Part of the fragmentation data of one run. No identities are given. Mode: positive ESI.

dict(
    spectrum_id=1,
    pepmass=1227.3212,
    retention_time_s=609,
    ms2={226.952: 11, 356.067: 8, 357.057: 9, 371.110: 11, 373.085: 10, 719.463: 8, 778.538: 34, 779.530: 17, 780.559: 10, 802.552: 9, 828.548: 16, 829.561: 17, 832.574: 10, 1225.309: 100}
)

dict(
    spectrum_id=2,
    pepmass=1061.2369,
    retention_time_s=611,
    ms2={299.063: 12, 300.065: 6, 355.072: 27, 356.073: 10, 357.065: 18, 359.026: 9, 371.100: 15, 372.101: 6, 373.099: 9, 429.089: 6, 431.074: 8, 778.534: 7, 790.544: 6, 1061.237: 100}
)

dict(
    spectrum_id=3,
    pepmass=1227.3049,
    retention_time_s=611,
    ms2={299.060: 9, 355.071: 12, 356.061: 10, 373.095: 9, 430.090: 7, 447.114: 10, 778.430: 10, 778.532: 63, 779.541: 14, 780.558: 9, 802.547: 17, 828.541: 19, 1225.295: 92, 1227.315: 100}
)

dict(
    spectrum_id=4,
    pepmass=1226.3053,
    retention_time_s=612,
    ms2={299.062: 9, 300.068: 8, 355.071: 14, 356.065: 15, 357.063: 9, 371.100: 17, 372.111: 12, 778.482: 8, 778.541: 24, 779.530: 21, 828.562: 11, 829.578: 8, 832.591: 10, 1226.315: 100}
)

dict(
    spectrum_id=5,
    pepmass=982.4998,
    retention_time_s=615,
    ms2={146.979: 24, 226.945: 7, 510.290: 7, 573.488: 12, 595.480: 19, 596.466: 14, 719.461: 28, 720.443: 8, 721.468: 7, 778.537: 100, 779.512: 37, 780.496: 9, 780.537: 16, 846.541: 7}
)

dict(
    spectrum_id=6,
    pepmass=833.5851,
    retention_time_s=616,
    ms2={146.982: 82, 184.074: 100, 627.534: 15, 646.493: 12, 647.495: 15, 649.509: 48, 650.503: 21, 651.516: 10, 770.480: 8, 771.490: 7, 773.503: 24, 774.512: 12, 778.519: 7, 833.591: 16}
)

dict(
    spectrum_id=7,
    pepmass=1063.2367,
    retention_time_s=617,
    ms2={146.985: 10, 226.951: 10, 357.067: 7, 360.023: 8, 373.087: 11, 778.486: 13, 778.523: 11, 790.553: 8, 802.541: 10, 803.532: 8, 828.568: 14, 1061.107: 14, 1061.240: 83, 1063.237: 100}
)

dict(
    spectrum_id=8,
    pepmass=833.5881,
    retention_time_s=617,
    ms2={146.982: 73, 184.074: 100, 185.073: 15, 226.951: 12, 627.531: 8, 646.493: 16, 649.520: 66, 650.510: 29, 719.470: 8, 773.500: 26, 774.513: 15, 775.506: 11, 778.537: 8, 830.552: 10}
)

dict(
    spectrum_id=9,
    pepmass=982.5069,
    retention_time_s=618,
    ms2={146.982: 23, 216.926: 9, 226.953: 6, 362.914: 7, 595.470: 25, 596.474: 18, 597.469: 7, 719.472: 28, 720.475: 13, 721.495: 7, 778.350: 6, 778.541: 100, 779.542: 38, 780.551: 17}
)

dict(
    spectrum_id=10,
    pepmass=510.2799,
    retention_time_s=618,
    ms2={203.059: 4, 256.274: 4, 283.272: 9, 492.277: 5, 510.279: 100}
)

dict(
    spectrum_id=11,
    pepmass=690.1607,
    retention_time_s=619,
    ms2={167.054: 8, 216.924: 6, 239.100: 11, 240.095: 7, 356.066: 5, 357.059: 5, 359.038: 7, 361.024: 12, 362.024: 9, 431.070: 7, 686.447: 6, 687.513: 6, 688.434: 5, 690.161: 100}
)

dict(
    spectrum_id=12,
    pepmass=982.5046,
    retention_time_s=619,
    ms2={146.982: 22, 226.953: 19, 573.454: 6, 573.499: 10, 595.481: 23, 596.476: 9, 719.387: 11, 719.462: 33, 720.359: 7, 720.458: 15, 778.370: 7, 778.540: 100, 779.542: 43, 780.551: 9}
)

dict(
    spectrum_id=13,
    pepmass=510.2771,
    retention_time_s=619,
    ms2={256.265: 4, 283.256: 7, 464.292: 3, 507.303: 4, 508.261: 3, 508.567: 3, 510.281: 100}
)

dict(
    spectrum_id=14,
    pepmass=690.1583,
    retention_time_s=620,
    ms2={167.061: 11, 184.077: 9, 226.949: 7, 241.094: 7, 358.072: 6, 359.023: 9, 361.040: 7, 362.014: 11, 494.295: 5, 618.524: 6, 687.452: 10, 687.549: 7, 688.543: 6, 690.159: 100}
)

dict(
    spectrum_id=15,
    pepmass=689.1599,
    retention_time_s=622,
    ms2={225.042: 14, 239.089: 13, 355.062: 14, 359.019: 19, 360.030: 18, 361.023: 20, 431.072: 13, 618.502: 17, 685.411: 13, 686.437: 19, 687.438: 11, 687.545: 11, 687.607: 12, 689.159: 100}
)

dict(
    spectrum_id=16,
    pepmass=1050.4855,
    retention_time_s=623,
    ms2={146.978: 23, 226.914: 12, 226.954: 58, 430.911: 11, 595.454: 13, 719.466: 38, 720.413: 10, 721.457: 11, 778.339: 13, 778.530: 100, 779.473: 16, 779.535: 64, 780.544: 15, 828.536: 12}
)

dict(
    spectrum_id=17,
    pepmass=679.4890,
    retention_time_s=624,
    ms2={135.004: 7, 135.104: 3, 200.956: 5, 209.121: 5, 239.098: 7, 270.974: 6, 309.205: 4, 311.144: 100, 312.146: 22, 313.155: 7, 510.278: 4, 676.549: 4, 677.493: 4, 679.485: 35}
)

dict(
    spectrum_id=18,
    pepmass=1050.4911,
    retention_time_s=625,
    ms2={146.986: 14, 158.961: 14, 226.948: 42, 362.929: 8, 595.447: 15, 595.474: 14, 719.466: 27, 720.474: 15, 721.471: 8, 778.536: 100, 779.534: 43, 780.544: 13, 790.531: 8, 802.530: 8}
)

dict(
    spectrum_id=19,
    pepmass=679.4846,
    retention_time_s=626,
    ms2={134.999: 26, 200.950: 16, 209.105: 9, 239.096: 11, 251.016: 6, 270.975: 11, 311.146: 100, 312.145: 24, 473.235: 7, 510.240: 7, 510.291: 6, 676.517: 6, 677.455: 7, 677.554: 12}
)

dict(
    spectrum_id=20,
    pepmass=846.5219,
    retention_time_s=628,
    ms2={146.983: 100, 164.994: 11, 226.954: 10, 573.487: 19, 595.471: 75, 596.465: 25, 597.491: 9, 719.466: 56, 720.457: 19, 721.466: 10, 778.433: 9, 778.537: 85, 779.544: 51, 780.552: 15}
)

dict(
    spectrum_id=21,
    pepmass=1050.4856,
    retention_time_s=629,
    ms2={146.981: 13, 226.952: 34, 510.289: 7, 573.493: 7, 595.461: 23, 596.475: 10, 719.462: 31, 720.472: 13, 731.482: 6, 778.534: 100, 779.540: 72, 780.555: 19, 790.541: 6, 846.533: 7}
)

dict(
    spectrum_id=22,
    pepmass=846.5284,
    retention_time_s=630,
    ms2={146.982: 81, 226.951: 10, 573.458: 17, 573.491: 22, 574.490: 8, 595.469: 74, 596.466: 28, 719.464: 61, 720.463: 26, 721.481: 10, 778.538: 100, 779.543: 44, 780.510: 9, 780.545: 16}
)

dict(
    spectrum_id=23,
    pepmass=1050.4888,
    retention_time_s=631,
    ms2={146.977: 19, 158.969: 9, 226.947: 34, 362.926: 10, 573.487: 9, 595.457: 18, 719.461: 22, 720.477: 8, 778.542: 100, 779.439: 12, 779.548: 54, 780.554: 19, 832.587: 10, 846.515: 12}
)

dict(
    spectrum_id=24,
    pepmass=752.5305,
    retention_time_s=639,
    ms2={146.981: 12, 184.072: 100, 361.273: 2, 547.458: 2, 569.449: 7, 570.461: 3, 616.564: 41, 617.567: 19, 618.560: 4, 693.427: 3, 694.458: 2, 709.388: 3, 710.376: 2, 711.363: 2}
)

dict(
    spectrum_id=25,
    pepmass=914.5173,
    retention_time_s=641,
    ms2={146.983: 92, 158.967: 22, 226.951: 37, 573.475: 15, 574.502: 17, 595.467: 49, 596.475: 31, 719.407: 20, 719.456: 61, 720.464: 31, 778.537: 100, 779.519: 38, 779.546: 40, 780.550: 16}
)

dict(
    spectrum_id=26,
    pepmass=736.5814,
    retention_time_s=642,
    ms2={146.988: 2, 184.076: 4, 226.932: 2, 270.973: 2, 599.521: 2, 666.570: 2, 668.394: 3, 668.460: 8, 668.594: 100, 669.459: 5, 669.594: 48, 670.600: 15, 733.551: 2, 734.558: 3}
)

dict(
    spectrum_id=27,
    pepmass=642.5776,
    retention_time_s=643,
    ms2={149.093: 1, 250.255: 2, 252.267: 3, 262.248: 10, 264.266: 15, 280.264: 3, 282.278: 5, 283.262: 2, 311.293: 1, 510.226: 3, 510.278: 16, 639.516: 1, 640.536: 2, 642.575: 100}
)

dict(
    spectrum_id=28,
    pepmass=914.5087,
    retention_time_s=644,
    ms2={146.979: 71, 158.968: 16, 226.950: 56, 573.484: 20, 595.465: 47, 596.464: 22, 642.575: 10, 719.466: 42, 720.454: 17, 721.479: 10, 778.446: 23, 778.536: 100, 779.540: 55, 780.543: 19}
)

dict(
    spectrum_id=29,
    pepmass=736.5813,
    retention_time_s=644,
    ms2={158.966: 3, 184.071: 4, 226.950: 6, 256.901: 2, 557.426: 3, 668.296: 2, 668.590: 100, 669.593: 45, 670.538: 5, 670.605: 12, 671.609: 2, 733.566: 3, 734.522: 5, 734.610: 3}
)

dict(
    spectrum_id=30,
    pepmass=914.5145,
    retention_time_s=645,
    ms2={146.983: 70, 226.955: 30, 326.063: 9, 510.288: 9, 573.494: 12, 595.471: 39, 596.443: 15, 596.481: 23, 719.462: 43, 720.462: 20, 778.536: 100, 779.479: 11, 779.544: 46, 780.531: 15}
)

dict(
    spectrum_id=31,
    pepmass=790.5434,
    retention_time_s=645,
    ms2={120.969: 12, 146.981: 55, 164.009: 10, 164.994: 10, 184.073: 100, 607.478: 47, 647.508: 10, 725.555: 15, 731.477: 38, 732.456: 9, 732.513: 12, 745.482: 9, 788.523: 13, 790.543: 21}
)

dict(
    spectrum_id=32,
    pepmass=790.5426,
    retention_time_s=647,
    ms2={146.983: 58, 164.006: 15, 184.075: 100, 185.074: 10, 226.957: 11, 607.472: 31, 608.468: 19, 647.501: 13, 648.510: 12, 649.513: 11, 731.486: 28, 732.438: 10, 788.526: 10, 790.544: 20}
)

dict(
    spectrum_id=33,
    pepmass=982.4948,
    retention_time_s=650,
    ms2={146.983: 49, 158.961: 8, 226.949: 27, 510.283: 7, 595.474: 27, 596.461: 6, 719.464: 27, 720.482: 9, 721.472: 6, 778.418: 10, 778.530: 100, 779.544: 65, 780.515: 9, 780.559: 12}
)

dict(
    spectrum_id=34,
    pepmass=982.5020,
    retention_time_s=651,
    ms2={146.985: 31, 226.952: 29, 574.510: 9, 595.423: 8, 595.466: 34, 596.419: 10, 596.469: 14, 719.453: 36, 720.435: 8, 720.480: 13, 778.534: 100, 779.540: 58, 780.533: 14, 850.693: 7}
)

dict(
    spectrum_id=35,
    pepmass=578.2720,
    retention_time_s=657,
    ms2={246.069: 4, 251.093: 4, 266.285: 5, 445.003: 5, 508.244: 4, 510.143: 6, 510.214: 16, 510.278: 100, 511.283: 20, 512.282: 4, 575.406: 4, 575.461: 4}
)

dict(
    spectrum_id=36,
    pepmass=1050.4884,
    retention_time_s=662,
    ms2={146.982: 15, 226.951: 34, 270.964: 13, 362.924: 9, 596.469: 12, 646.254: 10, 719.451: 33, 720.452: 10, 778.525: 100, 779.420: 9, 779.465: 10, 779.534: 67, 780.550: 16, 804.537: 9}
)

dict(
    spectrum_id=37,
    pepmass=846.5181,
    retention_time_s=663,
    ms2={146.981: 82, 164.993: 11, 510.260: 11, 573.490: 29, 574.486: 8, 595.462: 75, 596.466: 27, 597.468: 9, 719.463: 53, 720.463: 34, 721.460: 8, 778.531: 100, 779.544: 60, 780.542: 13}
)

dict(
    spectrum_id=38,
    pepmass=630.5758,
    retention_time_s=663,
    ms2={135.004: 3, 158.961: 3, 226.951: 6, 250.254: 9, 264.271: 3, 301.143: 4, 447.289: 3, 494.282: 27, 495.192: 3, 495.290: 8, 627.538: 3, 628.544: 3, 630.574: 100}
)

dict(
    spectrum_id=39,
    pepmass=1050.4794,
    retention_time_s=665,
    ms2={146.982: 33, 226.936: 11, 595.472: 24, 596.472: 13, 719.391: 16, 719.461: 25, 720.393: 12, 778.542: 100, 779.482: 17, 779.537: 52, 780.474: 11, 780.541: 22, 804.530: 12, 846.525: 12}
)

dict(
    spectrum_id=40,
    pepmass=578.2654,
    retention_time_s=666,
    ms2={221.154: 5, 301.144: 8, 508.253: 11, 510.146: 5, 510.208: 15, 510.284: 100, 511.289: 27, 512.305: 10}
)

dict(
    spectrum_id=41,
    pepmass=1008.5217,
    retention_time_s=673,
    ms2={146.979: 17, 226.952: 10, 621.482: 31, 622.475: 11, 745.493: 30, 746.464: 22, 778.534: 17, 802.409: 10, 802.533: 23, 803.543: 14, 804.555: 100, 805.565: 59, 816.543: 9, 832.580: 10}
)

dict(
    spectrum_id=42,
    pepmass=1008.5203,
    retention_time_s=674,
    ms2={146.983: 36, 595.490: 12, 619.475: 12, 621.484: 32, 622.474: 11, 743.473: 12, 745.489: 29, 746.477: 19, 778.535: 18, 802.536: 39, 804.555: 100, 805.545: 45, 806.567: 25, 807.575: 12}
)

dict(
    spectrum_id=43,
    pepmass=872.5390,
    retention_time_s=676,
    ms2={146.979: 86, 599.502: 29, 619.474: 29, 620.482: 13, 621.493: 74, 622.507: 20, 743.459: 16, 745.477: 59, 746.474: 35, 802.555: 22, 804.365: 13, 804.554: 100, 805.562: 50, 806.530: 12}
)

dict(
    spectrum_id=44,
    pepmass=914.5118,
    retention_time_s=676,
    ms2={146.982: 61, 226.949: 9, 510.283: 10, 573.485: 12, 574.489: 13, 595.464: 58, 596.459: 21, 597.461: 7, 719.466: 60, 720.464: 37, 721.471: 9, 778.536: 100, 779.544: 58, 780.532: 15}
)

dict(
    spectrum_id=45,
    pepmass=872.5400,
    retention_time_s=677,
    ms2={146.982: 100, 599.507: 16, 600.520: 9, 619.474: 10, 620.471: 11, 621.490: 49, 622.489: 26, 745.482: 39, 746.485: 15, 802.541: 17, 803.548: 8, 804.560: 75, 805.559: 34, 806.544: 10}
)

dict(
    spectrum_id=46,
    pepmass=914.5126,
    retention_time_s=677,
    ms2={146.981: 44, 164.990: 9, 226.956: 8, 573.474: 19, 574.494: 13, 595.423: 17, 595.471: 39, 596.470: 23, 597.489: 9, 719.458: 44, 720.468: 29, 778.535: 100, 779.532: 36, 780.553: 13}
)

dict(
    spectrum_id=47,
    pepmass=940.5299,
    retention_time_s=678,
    ms2={146.981: 66, 226.952: 26, 600.495: 12, 619.449: 18, 620.474: 11, 621.485: 80, 622.488: 23, 745.482: 60, 746.493: 22, 747.486: 11, 802.531: 28, 804.549: 100, 805.555: 57, 806.556: 28}
)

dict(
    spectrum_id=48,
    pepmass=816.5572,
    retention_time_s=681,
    ms2={146.981: 100, 184.073: 88, 325.264: 9, 489.240: 10, 611.483: 12, 621.474: 19, 622.508: 10, 633.480: 56, 634.486: 35, 635.479: 14, 745.488: 11, 757.481: 46, 758.485: 18, 816.548: 27}
)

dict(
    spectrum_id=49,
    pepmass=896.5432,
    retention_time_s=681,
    ms2={146.982: 61, 623.508: 19, 645.490: 89, 646.500: 49, 649.494: 22, 769.484: 78, 770.449: 19, 770.487: 32, 773.476: 19, 773.519: 26, 828.553: 100, 829.558: 47, 830.589: 19, 832.569: 47}
)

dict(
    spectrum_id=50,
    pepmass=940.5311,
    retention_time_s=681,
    ms2={146.982: 42, 164.996: 10, 599.507: 12, 621.487: 59, 622.446: 10, 622.478: 16, 745.488: 36, 746.453: 14, 746.496: 14, 802.530: 16, 804.546: 100, 805.479: 14, 805.560: 49, 806.557: 22}
)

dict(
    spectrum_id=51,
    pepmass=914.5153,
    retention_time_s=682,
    ms2={146.982: 71, 465.232: 8, 573.475: 14, 574.498: 8, 595.472: 65, 596.408: 8, 596.472: 22, 719.464: 62, 720.455: 28, 778.538: 100, 779.544: 59, 780.534: 14, 911.217: 42, 912.209: 38}
)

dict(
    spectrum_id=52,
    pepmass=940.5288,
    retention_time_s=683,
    ms2={146.983: 49, 226.952: 17, 599.505: 19, 619.482: 13, 621.482: 50, 622.492: 19, 745.475: 49, 746.476: 21, 747.461: 12, 802.537: 29, 803.556: 12, 804.553: 100, 805.555: 55, 806.560: 25}
)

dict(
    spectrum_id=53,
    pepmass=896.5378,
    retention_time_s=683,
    ms2={146.981: 61, 623.509: 22, 645.428: 22, 645.487: 84, 646.482: 42, 647.495: 13, 649.509: 48, 769.476: 56, 770.491: 41, 773.502: 26, 828.552: 100, 829.551: 59, 830.559: 31, 832.585: 49}
)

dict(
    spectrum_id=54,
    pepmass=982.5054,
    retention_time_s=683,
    ms2={146.980: 35, 226.946: 8, 595.469: 27, 596.479: 11, 719.463: 44, 720.435: 10, 720.462: 11, 745.473: 11, 778.533: 100, 779.543: 42, 780.533: 13, 804.576: 10, 912.175: 7, 913.216: 9}
)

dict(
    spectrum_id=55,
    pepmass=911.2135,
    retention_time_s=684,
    ms2={146.982: 9, 225.039: 8, 239.094: 12, 299.055: 10, 355.064: 12, 356.070: 9, 357.065: 10, 359.023: 10, 429.086: 8, 431.089: 8, 595.469: 8, 719.456: 10, 778.540: 14, 911.216: 100}
)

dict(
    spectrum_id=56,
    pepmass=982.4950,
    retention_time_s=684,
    ms2={146.983: 39, 226.942: 15, 595.471: 37, 596.466: 15, 719.457: 35, 720.471: 17, 778.530: 100, 779.535: 55, 780.548: 27, 804.531: 21, 911.195: 14, 911.226: 20, 912.206: 18, 913.216: 19}
)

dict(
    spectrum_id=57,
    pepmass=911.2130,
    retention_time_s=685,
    ms2={167.056: 5, 225.039: 6, 239.094: 15, 299.060: 13, 300.059: 7, 355.067: 15, 356.064: 8, 357.064: 9, 359.025: 12, 360.023: 6, 429.089: 7, 431.086: 7, 778.536: 12, 911.214: 100}
)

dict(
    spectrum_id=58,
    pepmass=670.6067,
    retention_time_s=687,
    ms2={670.356: 1, 670.607: 100}
)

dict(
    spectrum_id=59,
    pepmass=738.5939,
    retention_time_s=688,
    ms2={146.982: 2, 184.074: 4, 367.239: 3, 368.259: 1, 535.470: 2, 670.346: 2, 670.455: 4, 670.608: 100, 671.490: 3, 671.609: 51, 672.622: 11, 673.616: 2, 735.582: 3, 736.587: 3}
)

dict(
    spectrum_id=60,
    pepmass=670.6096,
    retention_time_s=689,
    ms2={670.320: 1, 670.609: 100}
)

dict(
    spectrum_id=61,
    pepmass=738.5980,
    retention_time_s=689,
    ms2={146.981: 2, 184.073: 3, 367.206: 3, 367.244: 8, 368.249: 3, 670.400: 2, 670.489: 9, 670.605: 100, 671.468: 3, 671.615: 52, 672.617: 10, 673.620: 1, 735.585: 7, 736.573: 5}
)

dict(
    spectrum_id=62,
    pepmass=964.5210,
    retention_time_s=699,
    ms2={146.980: 84, 645.484: 70, 646.486: 44, 649.518: 38, 769.486: 86, 770.476: 46, 773.508: 16, 778.533: 18, 779.541: 15, 828.539: 100, 829.479: 20, 829.549: 52, 830.583: 15, 832.585: 36}
)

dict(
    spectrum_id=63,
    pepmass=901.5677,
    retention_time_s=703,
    ms2={146.979: 69, 167.054: 23, 239.093: 37, 355.072: 49, 359.025: 35, 429.079: 33, 646.502: 24, 649.509: 63, 650.523: 30, 773.503: 55, 774.508: 26, 829.547: 35, 832.582: 100, 833.591: 38}
)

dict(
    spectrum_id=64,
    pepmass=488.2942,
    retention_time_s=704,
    ms2={421.221: 8, 431.245: 7, 431.275: 6, 470.274: 5, 486.506: 6, 488.292: 100}
)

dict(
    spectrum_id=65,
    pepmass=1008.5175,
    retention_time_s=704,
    ms2={146.981: 24, 226.953: 31, 599.510: 11, 621.456: 14, 621.491: 21, 622.487: 10, 745.476: 25, 746.484: 13, 802.527: 15, 804.553: 100, 805.479: 10, 805.556: 43, 806.565: 12, 828.558: 10}
)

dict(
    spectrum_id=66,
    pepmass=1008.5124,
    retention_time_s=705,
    ms2={146.984: 49, 226.949: 39, 619.463: 10, 621.485: 25, 622.489: 10, 670.614: 9, 745.493: 40, 746.480: 21, 778.536: 14, 802.541: 17, 804.559: 100, 805.554: 46, 806.566: 23, 832.598: 15}
)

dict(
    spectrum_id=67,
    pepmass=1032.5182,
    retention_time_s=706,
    ms2={146.981: 30, 645.485: 30, 646.485: 20, 649.513: 12, 719.473: 19, 769.482: 49, 770.471: 21, 778.487: 12, 778.535: 16, 804.544: 17, 828.555: 100, 829.562: 58, 830.553: 14, 832.593: 41}
)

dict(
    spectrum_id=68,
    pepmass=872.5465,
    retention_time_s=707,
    ms2={146.983: 90, 158.969: 9, 465.246: 9, 599.507: 19, 619.475: 8, 621.489: 58, 622.493: 31, 745.486: 60, 746.488: 26, 802.546: 10, 803.542: 10, 804.557: 100, 805.563: 35, 806.559: 11}
)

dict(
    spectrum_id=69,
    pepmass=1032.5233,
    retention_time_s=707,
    ms2={645.489: 21, 646.492: 10, 769.487: 33, 770.482: 13, 771.488: 12, 773.520: 12, 778.551: 10, 804.560: 15, 805.557: 10, 828.427: 12, 828.563: 100, 829.554: 42, 830.574: 16, 832.596: 22}
)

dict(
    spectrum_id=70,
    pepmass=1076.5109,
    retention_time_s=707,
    ms2={146.982: 12, 226.944: 10, 621.482: 13, 745.476: 21, 746.474: 12, 778.508: 11, 778.545: 17, 803.552: 14, 804.412: 12, 804.451: 14, 804.564: 100, 805.564: 37, 806.524: 10, 828.540: 14}
)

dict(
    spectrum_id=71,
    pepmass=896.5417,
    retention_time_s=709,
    ms2={146.982: 70, 623.508: 21, 645.482: 82, 646.479: 29, 647.493: 16, 649.523: 23, 769.477: 61, 770.483: 32, 771.486: 9, 773.511: 17, 828.558: 100, 829.557: 40, 830.555: 17, 832.598: 20}
)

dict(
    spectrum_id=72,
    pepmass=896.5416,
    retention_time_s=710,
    ms2={146.981: 69, 623.499: 20, 645.482: 100, 646.487: 28, 647.490: 14, 649.530: 16, 769.479: 74, 770.481: 34, 771.493: 13, 773.529: 19, 828.558: 98, 829.556: 48, 830.569: 20, 832.572: 19}
)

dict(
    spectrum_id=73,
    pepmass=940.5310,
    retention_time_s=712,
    ms2={146.983: 73, 226.951: 13, 599.503: 14, 621.492: 54, 622.495: 19, 743.470: 9, 745.472: 55, 746.489: 24, 778.532: 9, 804.551: 100, 805.429: 10, 805.554: 51, 806.559: 17, 828.553: 8}
)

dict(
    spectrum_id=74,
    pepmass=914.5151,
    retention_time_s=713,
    ms2={146.983: 70, 226.949: 16, 573.490: 13, 595.470: 54, 596.479: 27, 719.461: 62, 720.439: 17, 720.473: 19, 778.535: 100, 779.546: 45, 780.557: 16, 911.220: 57, 912.081: 15, 912.208: 55}
)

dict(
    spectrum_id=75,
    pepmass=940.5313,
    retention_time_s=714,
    ms2={146.981: 51, 599.499: 11, 600.504: 7, 621.484: 47, 622.493: 16, 745.395: 11, 745.480: 42, 746.480: 22, 779.539: 7, 802.548: 11, 804.444: 8, 804.556: 100, 805.552: 34, 806.551: 18}
)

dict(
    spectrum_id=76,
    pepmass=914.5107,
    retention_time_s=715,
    ms2={146.981: 51, 164.993: 10, 573.485: 16, 595.469: 56, 596.472: 25, 645.499: 11, 719.466: 55, 720.475: 25, 778.539: 100, 779.541: 37, 780.556: 15, 911.207: 30, 912.130: 13, 912.227: 50}
)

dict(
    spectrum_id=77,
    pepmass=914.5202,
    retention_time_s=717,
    ms2={146.982: 71, 573.489: 12, 574.499: 11, 595.471: 54, 596.472: 17, 645.461: 9, 719.471: 55, 720.466: 28, 778.541: 100, 779.539: 38, 780.547: 14, 804.559: 12, 911.216: 32, 912.219: 33}
)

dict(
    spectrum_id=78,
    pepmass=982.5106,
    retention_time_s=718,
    ms2={146.980: 32, 226.945: 12, 573.479: 9, 595.435: 10, 595.480: 30, 596.474: 11, 719.459: 32, 720.454: 25, 778.451: 17, 778.534: 100, 779.546: 48, 780.507: 11, 828.556: 13, 829.562: 12}
)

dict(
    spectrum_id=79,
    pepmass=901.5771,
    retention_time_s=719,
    ms2={146.981: 96, 646.493: 38, 647.457: 19, 647.504: 24, 649.525: 56, 650.517: 46, 771.485: 22, 773.508: 66, 774.495: 21, 829.576: 28, 830.501: 17, 830.560: 27, 832.583: 100, 833.590: 53}
)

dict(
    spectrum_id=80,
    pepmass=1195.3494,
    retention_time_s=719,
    ms2={184.072: 24, 745.468: 19, 778.546: 54, 779.498: 15, 779.538: 29, 804.555: 100, 805.556: 50, 806.569: 18, 828.554: 63, 829.537: 29, 830.563: 14, 832.594: 32, 833.583: 14, 854.558: 16}
)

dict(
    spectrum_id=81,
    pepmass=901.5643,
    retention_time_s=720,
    ms2={146.981: 100, 646.479: 27, 647.485: 21, 649.503: 63, 650.521: 37, 770.451: 17, 771.493: 15, 773.515: 46, 774.498: 29, 829.540: 20, 830.542: 19, 832.588: 73, 833.595: 44, 834.590: 14}
)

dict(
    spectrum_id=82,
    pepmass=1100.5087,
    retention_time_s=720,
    ms2={146.987: 17, 645.488: 18, 769.477: 25, 770.438: 10, 770.474: 11, 778.495: 12, 804.559: 22, 805.553: 11, 828.465: 22, 828.544: 100, 829.562: 52, 830.572: 16, 832.593: 26, 833.588: 11}
)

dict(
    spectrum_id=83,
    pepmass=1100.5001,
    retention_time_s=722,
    ms2={645.483: 19, 646.478: 10, 769.481: 42, 770.476: 19, 778.529: 33, 779.547: 10, 804.547: 13, 805.538: 12, 828.385: 12, 828.453: 15, 828.558: 100, 829.548: 75, 830.550: 16, 832.566: 24}
)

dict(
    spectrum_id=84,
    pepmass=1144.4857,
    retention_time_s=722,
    ms2={184.078: 16, 226.952: 10, 746.476: 17, 778.485: 15, 778.530: 22, 802.516: 15, 804.551: 100, 805.488: 9, 805.550: 54, 806.553: 13, 828.541: 33, 829.517: 10, 829.557: 14, 872.537: 11}
)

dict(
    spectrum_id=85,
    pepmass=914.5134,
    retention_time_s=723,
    ms2={146.982: 64, 184.073: 9, 573.489: 17, 595.474: 56, 596.476: 23, 719.460: 47, 720.420: 11, 720.464: 16, 769.478: 13, 778.535: 100, 779.529: 25, 780.549: 12, 828.550: 9, 912.220: 14}
)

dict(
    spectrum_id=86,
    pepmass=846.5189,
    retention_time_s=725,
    ms2={146.981: 100, 573.484: 39, 574.494: 8, 595.343: 9, 595.467: 63, 596.471: 34, 597.471: 11, 719.459: 77, 720.463: 32, 721.462: 9, 778.533: 100, 779.537: 60, 780.531: 11, 843.542: 7}
)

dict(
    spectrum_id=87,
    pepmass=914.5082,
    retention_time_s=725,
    ms2={146.981: 72, 573.464: 23, 595.471: 50, 596.477: 28, 719.375: 10, 719.454: 54, 720.467: 31, 721.465: 14, 778.532: 100, 779.445: 10, 779.538: 46, 780.539: 24, 804.530: 11, 828.558: 10}
)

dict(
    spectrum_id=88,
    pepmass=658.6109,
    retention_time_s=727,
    ms2={658.417: 4, 658.497: 12, 658.611: 100}
)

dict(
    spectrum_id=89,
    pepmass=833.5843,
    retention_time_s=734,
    ms2={146.981: 100, 184.073: 28, 625.516: 15, 647.497: 67, 648.502: 37, 649.511: 62, 650.517: 28, 771.490: 32, 772.494: 24, 773.505: 40, 774.511: 18, 830.565: 33, 831.569: 25, 833.581: 20}
)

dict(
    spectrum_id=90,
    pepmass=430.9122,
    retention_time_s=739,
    ms2={125.002: 6, 128.975: 6, 158.932: 8, 158.965: 100, 163.012: 10, 177.166: 6, 181.032: 9, 184.067: 6, 189.000: 6, 226.949: 45, 227.954: 6, 231.062: 6, 251.038: 8, 414.192: 6}
)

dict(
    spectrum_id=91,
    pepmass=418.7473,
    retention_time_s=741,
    ms2={124.999: 45, 163.015: 62, 181.028: 29, 184.072: 100, 185.007: 15, 189.005: 20, 203.025: 15, 223.022: 14, 231.042: 16, 333.144: 16, 335.168: 29, 358.163: 26, 359.165: 66, 360.169: 16}
)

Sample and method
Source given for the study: animalia
Mass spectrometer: maXis
Preparation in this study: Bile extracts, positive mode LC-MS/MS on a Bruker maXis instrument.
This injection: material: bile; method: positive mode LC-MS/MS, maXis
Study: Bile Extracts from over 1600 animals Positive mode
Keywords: Bile Acids, Animals, Bile Salts
